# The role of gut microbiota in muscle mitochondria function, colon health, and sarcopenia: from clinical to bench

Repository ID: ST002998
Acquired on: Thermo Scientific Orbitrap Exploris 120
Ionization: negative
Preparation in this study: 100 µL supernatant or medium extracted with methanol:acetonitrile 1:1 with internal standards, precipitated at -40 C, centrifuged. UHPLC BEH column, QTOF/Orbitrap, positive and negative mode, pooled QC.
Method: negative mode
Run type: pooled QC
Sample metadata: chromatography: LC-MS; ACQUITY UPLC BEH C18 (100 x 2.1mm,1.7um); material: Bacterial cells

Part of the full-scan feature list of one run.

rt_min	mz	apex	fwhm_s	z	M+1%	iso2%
1.57	904.8	1.9e5	7	1	63	-
1.57	892.0	1.7e5	3	-	-	-
1.57	1018.7	1.6e5	7	-	-	-
1.57	424.1	1.5e5	4	-	-	-
1.57	1049.3	1.3e5	7	-	-	-
1.57	1011.8	1.3e5	5	-	-	-
1.58	944.5	4.5e5	6	-	-	-
1.58	979.3	4.5e5	9	-	-	-
1.58	943.5	4.1e5	7	-	-	-
1.58	1018.0	2.2e5	8	-	-	-
1.58	1017.3	1.9e5	7	-	-	-
1.58	891.0	1.7e5	4	-	-	-
1.58	941.5	1.3e5	4	-	-	-
1.58	1019.3	1.2e5	6	-	-	-
1.58	1103.0	1.1e5	5	-	-	-
1.58	677.7	1.1e5	5	-	-	-
1.58	1063.8	9.3e4	5	-	-	-
1.58	767.3	9.2e4	5	-	-	-
1.58	641.7	8.6e4	5	-	-	-
1.59	943.0	3.3e5	6	-	-	-
1.59	1016.0	2.6e5	7	-	-	-
1.59	838.6	2.4e5	5	-	-	-
1.59	784.3	2.1e5	6	-	-	-
1.59	942.0	2.1e5	6	-	-	-
1.59	932.3	1.9e5	7	-	-	-
1.59	693.3	1.9e5	6	-	-	-
1.59	692.7	1.6e5	6	-	-	-
1.59	1106.0	1.4e5	4	-	-	-
1.59	1186.5	1.0e5	3	-	-	-
1.59	904.3	8.7e4	3	-	-	-
1.60	946.0	4.9e5	5	1	22	-
1.60	872.7	3.3e5	3	-	-	-
1.60	783.7	2.0e5	6	-	-	-
1.60	942.5	1.9e5	7	-	-	-
1.60	983.3	1.9e5	5	-	-	-
1.60	1052.7	1.8e5	5	-	-	-
1.60	948.0	1.8e5	5	-	-	-
1.60	730.0	1.6e5	7	-	-	-
1.60	917.1	1.6e5	7	1	91	-
1.60	1011.3	1.6e5	3	-	-	-
